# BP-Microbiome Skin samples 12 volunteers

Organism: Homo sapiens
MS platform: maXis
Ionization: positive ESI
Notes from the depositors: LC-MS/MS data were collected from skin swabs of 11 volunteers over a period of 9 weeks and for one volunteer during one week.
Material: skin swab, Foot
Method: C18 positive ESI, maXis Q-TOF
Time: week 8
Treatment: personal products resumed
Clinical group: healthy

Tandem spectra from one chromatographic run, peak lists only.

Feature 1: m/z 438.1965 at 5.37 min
438.1956	100
436.2972	21
303.0081	19
335.2249	14
421.2957	14
355.1975	13
383.1714	13
303.1188	13
378.1564	13
197.0511	13
304.1223	12
275.9835	12
318.3188	11
178.9680	11
399.1687	11
203.1333	10
263.1799	10
422.8436	10
420.2518	10
207.1307	10
436.3620	10
279.2223	9
417.9727	9
436.4866	9
339.0027	8
393.2294	8
407.1797	7
228.0952	7
180.1508	7
151.1100	7
394.0222	6
435.2664	6
362.1550	5
357.9942	4

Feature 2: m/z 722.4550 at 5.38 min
437.1932	100
438.1985	27
177.0531	24
309.1674	21
638.7978	20
357.2198	19
436.6652	18
613.2532	18
533.2131	18
215.1257	17
305.1747	17
370.9696	17
281.1428	16
403.2381	16
668.4000	16
397.8710	16
189.0689	15
227.1774	15
233.1184	15
687.3950	15
720.4092	15
157.0891	15
439.2032	15
454.3459	15
637.3315	15
677.5433	15
719.4224	15
397.0150	14
685.4002	14
720.6013	14
243.1368	14
479.2723	14
265.1411	14
415.2218	14
520.3286	14
546.3109	14

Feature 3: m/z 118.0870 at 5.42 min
118.0862	100
99.9463	18

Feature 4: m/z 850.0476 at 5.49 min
807.9935	100
809.0016	52
409.2725	36
174.9959	36
227.1265	34
480.2696	33
381.1584	32
267.1584	31
492.2322	31
430.9681	30
175.9940	30
484.1329	29
644.9475	29
736.8561	28
562.2232	26
288.0006	25
281.0895	25
808.1288	25
535.3591	24
166.1023	24
628.2455	24
451.1779	23
809.0785	23
534.3431	22
729.4335	22
732.3572	22
738.9460	22
743.2483	22
519.1866	22
550.3376	22
229.1443	21
708.6976	21
230.9141	21
561.3138	21
679.1279	21
697.2181	21

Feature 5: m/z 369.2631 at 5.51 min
369.2584	100
322.2502	60
350.2136	58
261.1843	48
113.0915	43
309.2061	42
268.2566	41
162.1372	40
353.1830	40
185.1452	40
367.2956	37
275.1916	35
301.2184	34
313.2004	33
345.2352	33
295.2347	31
227.1416	28
187.0299	27
221.1446	27
247.1708	27
219.1654	25
352.2777	23
302.9667	22
354.2056	22
319.3554	11

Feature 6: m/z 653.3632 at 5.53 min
337.1053	100
338.1060	47
385.1820	32
258.0644	31
235.0711	30
608.1000	30
412.2337	28
653.3602	26
251.1118	24
242.1057	23
445.2646	23
194.1236	22
293.1649	22
599.3714	22
269.0658	22
261.1521	21
524.2266	21
599.3104	21
615.3670	21
366.3132	20
529.1995	20
396.2430	20
651.4522	20
236.7566	20
554.0279	19
290.2789	19
633.7634	19
651.3215	19
234.9492	18
356.0748	18
476.8644	18
374.1814	17
447.2846	17
538.7635	17
319.1955	17
424.1814	17

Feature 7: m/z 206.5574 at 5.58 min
105.0339	100
195.0488	75
204.0523	52
197.0111	39
179.0037	27
103.0101	23
198.0122	22
95.0860	20
189.1236	19
160.9929	15
197.0595	8
95.0511	7
198.0318	5
187.9199	2

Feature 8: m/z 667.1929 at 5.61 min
353.0802	100
337.1097	21
619.2294	18
354.0848	18
283.1631	17
405.0286	14
220.9406	14
353.1998	12
429.1664	11
515.3796	11
353.1400	10
443.0191	10
233.1367	10
651.4968	10
338.1046	9
352.2589	9
507.2032	9
373.2399	8
373.2821	8
329.8274	8
389.1875	8
265.1411	8
650.0515	8
327.1971	8
559.3421	8
279.1332	8
293.1377	7
435.1960	7
665.3560	7
524.0856	7
665.3918	7
195.1359	7
273.1606	7
355.1339	7
377.1907	7
355.0765	7

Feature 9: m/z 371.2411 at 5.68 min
255.2301	100
311.1387	19
355.2521	18
124.1257	17
161.1010	16
209.1528	15
293.2195	15
123.0451	13
280.2637	13
354.2617	12
321.8257	12
371.2356	12
107.0479	11
209.0435	11
352.2180	11
268.2578	10
191.1851	10
247.2271	10
171.0970	9
245.0626	9
336.1904	7
200.1384	7
335.2543	6
153.0738	5
113.1147	4

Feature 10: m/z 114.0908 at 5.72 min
114.0913	100
95.0143	23

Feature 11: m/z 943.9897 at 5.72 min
943.9910	100
269.1018	43
398.9902	39
597.3099	39
239.1301	34
151.1125	33
797.1972	33
898.6088	33
749.8860	32
804.7192	32
868.7200	31
270.9638	30
629.2675	30
337.1059	30
473.0737	30
505.0254	30
794.6678	29
158.9634	28
196.1676	28
223.0733	28
599.2938	28
941.5267	28
822.5924	27
302.9702	27
601.3492	27
95.0492	26
321.1591	25
908.5162	25
812.2143	25
263.0865	24
462.2063	24
477.2554	24
618.2703	24
707.3489	24
80.9456	23
484.8331	23

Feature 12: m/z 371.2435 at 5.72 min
255.2325	100
371.2469	96
342.2204	54
263.1510	49
203.0994	45
271.0816	42
324.1586	41
352.2329	40
369.1151	36
119.0471	36
127.1113	34
95.0472	33
241.1479	33
234.1425	31
354.2243	29
311.1281	29
310.9774	27
287.0838	25
189.1100	24
369.1877	24
369.2516	24
299.1244	23
337.1971	21
245.0408	19
363.0561	19

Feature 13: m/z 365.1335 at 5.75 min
365.1288	100
258.1729	54
107.9651	52
243.0996	48
149.0278	48
247.2113	47
95.0898	44
329.2679	42
127.1538	40
237.2186	38
102.0559	37
175.1063	37
312.2651	37
348.3150	34
158.9608	32
145.0553	32
294.9204	32
103.1311	31
319.2806	31
345.1981	30
317.2520	27
236.1574	25
253.1034	23
277.1770	21
331.2585	18

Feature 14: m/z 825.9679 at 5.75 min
825.9656	100
278.1476	52
794.5441	46
470.4999	45
391.1777	43
322.0216	43
342.1724	42
630.0602	42
754.3560	42
234.9857	41
423.0561	40
721.3699	40
323.2678	40
659.9569	39
822.5577	39
527.9426	38
700.4919	38
583.1158	37
756.2846	37
297.2156	36
319.9345	36
413.2715	36
453.3253	36
488.1740	36
545.9764	36
515.3118	34
525.3057	34
824.4594	34
229.1201	33
281.9099	33
324.8280	33
337.0984	33
516.3096	33
762.4749	33
327.1431	32
782.0918	32

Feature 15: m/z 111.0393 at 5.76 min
87.0054	100
91.0435	95
88.0218	76
96.0070	74
100.0337	70
111.0396	57
105.8705	14

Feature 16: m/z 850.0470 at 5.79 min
809.0029	100
807.9858	95
458.1932	71
785.4145	69
489.9677	62
675.9788	58
269.1375	56
226.9468	53
431.0835	51
140.0710	50
321.1732	50
813.3475	50
308.0430	49
319.0356	49
246.9614	48
123.0781	47
175.9887	47
272.9142	47
510.0995	47
125.0599	46
575.4033	46
617.3708	45
299.9265	45
489.2859	45
166.0715	44
225.9297	44
847.3551	44
499.3542	43
817.4914	43
245.9289	41
321.9218	41
367.2269	41
568.8320	41
649.2660	41
677.9989	41
790.9732	41

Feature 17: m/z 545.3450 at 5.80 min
545.3478	100
123.0406	59
177.1298	51
511.3124	51
139.1127	50
345.2314	48
473.3416	48
99.0480	47
291.2077	46
305.2442	46
449.1912	46
289.1758	45
499.0033	45
451.2918	44
255.1570	43
283.1774	43
429.2653	43
267.1681	43
461.1596	43
217.1423	42
386.2674	42
481.2677	42
269.2256	41
373.2206	40
510.3329	40
143.1011	39
265.1767	39
331.2079	39
400.9302	38
508.3481	38
499.1631	37
279.1896	36
426.2721	36
197.1572	34
477.2074	34
135.0813	34

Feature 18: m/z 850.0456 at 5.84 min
807.9993	100
435.2002	42
809.0125	39
359.9454	36
250.1928	36
299.9328	35
850.0496	35
636.3736	34
280.1971	33
329.1815	33
529.2957	32
283.1531	31
835.4880	30
277.1208	30
402.0695	30
743.4435	30
278.9207	29
808.1006	29
848.5015	29
227.9392	29
568.0217	29
397.2291	28
549.3355	28
583.0057	28
133.0971	28
255.1031	27
421.3040	27
707.8406	27
238.1505	26
273.0522	26
485.1351	26
487.0548	26
213.0287	24
213.1100	24
232.9182	24
403.1624	24

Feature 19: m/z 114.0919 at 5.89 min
114.0904	100
114.0469	17
113.9493	13

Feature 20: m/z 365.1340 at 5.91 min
365.1319	100
261.1104	62
267.1778	54
121.0990	48
217.8958	46
252.9738	46
363.2015	46
139.1057	45
207.1336	41
251.1842	40
329.2634	37
363.0863	37
205.0816	36
292.0869	33
346.8141	33
230.0177	30
351.1852	28
349.1838	26
347.2177	24

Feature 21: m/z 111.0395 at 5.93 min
87.0000	100
92.9407	79
97.0266	73
81.0709	71
88.0228	48

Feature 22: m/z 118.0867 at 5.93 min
118.0856	100
105.8951	16

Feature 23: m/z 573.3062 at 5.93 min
313.2745	100
204.1916	31
159.1164	25
570.7495	24
275.2543	22
109.0994	21
269.1899	21
155.0180	21
153.1206	19
227.1566	19
568.9651	19
544.2781	18
537.2975	18
469.3799	17
491.0908	17
239.2347	17
474.2419	17
509.1169	16
556.2952	16
212.1506	16
314.2798	16
394.0659	16
125.0933	15
181.1234	15
257.1169	15
331.2443	15
535.3593	15
542.2903	15
555.2778	15
248.8583	15
263.1994	15
183.0979	15
367.1700	15
571.3433	14
513.3732	14
233.0640	14

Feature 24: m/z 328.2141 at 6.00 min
248.2535	100
293.2161	42
213.1564	40
291.1930	36
231.2384	34
328.2134	34
294.1768	32
174.9986	31
99.1192	30
312.2896	30
227.0457	29
306.1306	29
203.0597	26
292.2740	25
307.2133	23
155.1047	22
161.1288	21
263.0736	19
232.2331	18
249.8565	13
292.2298	10
195.0832	7

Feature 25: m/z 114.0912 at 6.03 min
114.0922	100
113.0576	32

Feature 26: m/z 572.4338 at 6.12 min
572.4344	100
227.1302	36
247.1615	33
307.1506	32
155.1023	31
101.0583	31
111.0795	31
177.1167	31
274.1671	31
108.0767	30
134.0898	30
511.3981	30
89.0628	30
175.0328	30
261.0270	29
439.2615	28
555.4048	28
133.0834	26
315.1949	26
329.2357	26
377.9209	26
395.2744	26
488.3105	26
365.1501	25
399.2802	25
472.9225	24
570.3886	24
236.9250	24
283.0762	24
190.1119	22
290.9467	22
367.2423	22
537.3759	22
536.3354	22
570.3364	22
115.9613	21

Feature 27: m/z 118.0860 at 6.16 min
118.0870	100
118.5076	7

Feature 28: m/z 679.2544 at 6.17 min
337.0970	100
365.1324	64
231.1770	57
235.1383	53
335.2106	47
261.2229	47
594.4225	43
209.1096	43
293.1753	43
103.0787	42
281.1829	42
625.2000	41
483.3066	40
329.9539	40
663.4756	39
676.3903	39
209.0838	38
306.7361	37
338.2712	37
415.3030	37
240.0502	36
372.9942	36
455.3001	36
463.2497	36
513.7609	36
571.4001	36
660.3762	36
279.2030	35
677.3571	35
331.2370	34
378.2881	34
396.3382	34
485.2928	34
615.1059	34
658.4670	34
676.4730	34

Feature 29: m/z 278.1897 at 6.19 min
95.0821	100
201.1577	96
263.0961	84
80.9456	76
105.0702	75
192.0795	69
107.0849	67
163.1081	64
195.1165	61
195.1720	61
149.0255	60
150.0246	57
173.1392	57
135.0814	45
184.1052	37

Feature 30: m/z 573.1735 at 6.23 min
573.1721	100
454.2362	12
469.5350	11
263.1317	11
173.0972	11
191.1412	10
497.2068	10
201.1494	10
264.1453	10
399.6538	10
422.1942	10
133.0903	8
165.0868	8
96.0870	8
379.1664	8
359.2406	8
399.2287	8
497.2556	8
301.2185	8
395.2468	8
107.0829	7
132.9894	7
348.2003	7
357.9156	7
370.2428	7
381.0871	7
571.4147	7
121.1013	7
221.1506	7
431.4265	7
443.1951	7
112.0811	7
175.1065	7
293.2026	7
377.2797	7
197.1127	7

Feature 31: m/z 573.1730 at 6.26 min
573.1704	100
365.1339	72
571.3906	56
171.1021	49
229.1985	47
415.2665	47
540.2967	46
121.1100	44
201.0872	41
227.1236	41
570.3808	40
149.0255	39
233.1519	39
385.2601	38
505.2532	38
556.3232	35
261.1843	34
243.1617	33
295.1186	32
411.1891	32
529.3369	32
536.2795	32
359.2480	31
555.4468	31
173.1181	30
537.3066	30
158.9659	30
243.0563	30
365.1584	30
239.1762	29
341.1694	29
519.3588	29
107.0479	27
397.2133	26
444.2083	26
569.3823	26

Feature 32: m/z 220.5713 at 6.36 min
163.0751	100
105.0321	93
209.0642	67
106.0383	47
197.0121	39
179.0054	38
218.0632	35
198.0207	34
215.0384	32
209.2132	7

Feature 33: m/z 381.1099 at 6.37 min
381.1079	100
275.1488	48
363.3062	48
251.0836	48
263.0350	48
211.9190	45
253.1922	43
195.1249	41
335.2070	39
339.1603	31
217.1425	30
314.8844	30
192.1043	30
216.9785	30
364.3073	28
321.2447	25
302.2130	20
359.1690	20
379.2592	20
341.0667	16
363.3328	16
335.9937	9

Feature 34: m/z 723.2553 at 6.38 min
381.1111	100
261.1490	43
382.1187	42
533.3145	41
166.0665	39
189.1046	38
258.2466	36
413.2032	36
429.2491	36
227.1207	33
457.2620	33
211.0921	33
585.3265	33
591.2137	33
339.1640	32
422.9706	32
361.2441	31
365.1213	30
209.1168	30
279.2297	30
523.1624	30
643.2778	30
395.1795	28
407.2020	28
667.4141	28
594.4178	28
333.1937	27
293.1924	27
720.4418	27
125.0933	25
275.1950	25
323.1787	25
353.0991	25
379.1934	25
392.3039	25
436.3291	25

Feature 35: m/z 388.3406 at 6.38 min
388.3368	100
283.2645	91
369.1595	76
132.1014	72
264.2486	60
166.8000	50
163.0777	50
369.1992	49
359.2556	46
119.0840	45
172.9429	45
371.1652	45
371.2839	42
377.2063	42
345.1762	41
206.1650	41
129.0552	40
184.0756	40
373.2785	40
373.3130	40
149.0231	36
284.3051	29
154.9315	28
227.0547	28
285.2578	28
132.0625	27
133.1063	26
350.3365	24
351.1481	24
245.2214	20
351.2860	19
359.7381	15
367.1738	11
223.1951	5

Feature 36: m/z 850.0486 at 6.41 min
807.9975	100
850.0370	87
183.1248	50
303.1536	50
141.0869	47
133.0834	46
347.2253	46
421.3490	46
676.0078	46
103.0767	45
118.0925	45
337.9313	45
443.3038	44
640.3365	43
493.9849	43
233.0730	42
299.9260	42
461.2665	42
421.2674	40
377.2101	39
443.3331	39
809.0012	39
255.1730	39
532.2728	38
371.1652	37
157.0892	36
409.3088	35
844.4126	35
236.9648	35
509.2515	35
564.3984	35
506.1474	34
808.1517	34
289.1692	33
508.3815	33
847.4398	33

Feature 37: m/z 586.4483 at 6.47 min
586.4566	100
569.4218	48
89.0628	38
133.0857	35
177.1126	35
273.1311	35
343.1956	33
371.2442	32
165.1302	31
118.0882	29
295.2040	29
406.6988	29
282.1404	28
85.1006	27
223.1238	27
267.1742	27
305.1679	25
570.4265	25
281.1329	24
145.1009	24
173.1312	24
199.2142	23
309.6642	23
353.1102	23
83.9091	22
111.1151	22
113.0576	22
571.4261	22
519.1097	21
245.1528	20
429.0513	20
525.2833	20
233.1519	20
243.2424	20
354.2467	20
287.2657	19

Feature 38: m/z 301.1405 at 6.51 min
301.1439	100
119.0861	13
237.2157	11
285.2711	11
283.1763	11
281.3262	9
283.2668	9
283.8493	9
191.1796	9
165.1557	9
284.2748	8
216.9169	8
285.1973	8
115.1109	6
249.1468	4
263.2348	4

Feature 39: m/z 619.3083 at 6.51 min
619.3063	100
499.3577	12
309.6921	12
140.0710	11
231.1165	10
173.1274	10
153.0910	9
266.1715	9
357.2274	9
562.8409	9
608.8406	8
337.1094	8
148.1241	8
482.0880	8
419.2582	8
149.0934	7
554.0140	7
143.1130	7
209.1153	7
557.4350	7
240.0840	7
603.3690	7
306.2349	7
416.3975	7
301.1459	7
306.2593	7
341.2098	7
537.3480	7
550.3143	7
127.1158	6
135.0421	6
490.1131	6
617.4153	6
387.1783	6
499.2743	6
297.2466	6

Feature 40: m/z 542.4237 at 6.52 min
177.1175	100
542.4231	83
525.3999	61
369.2029	53
540.3529	53
123.0406	48
474.7787	48
203.1022	47
327.1972	46
89.0590	44
118.0838	43
237.1361	43
488.3499	43
341.2024	42
540.7681	42
309.1885	40
403.2702	40
505.2219	40
151.1076	39
483.2585	39
540.2689	38
267.2201	38
305.2165	38
445.2395	38
519.4494	38
539.1882	38
243.2361	37
257.1392	37
359.1801	37
167.1339	36
397.1815	36
480.2783	36
489.3520	36
527.4085	36
121.1165	35
291.2247	35
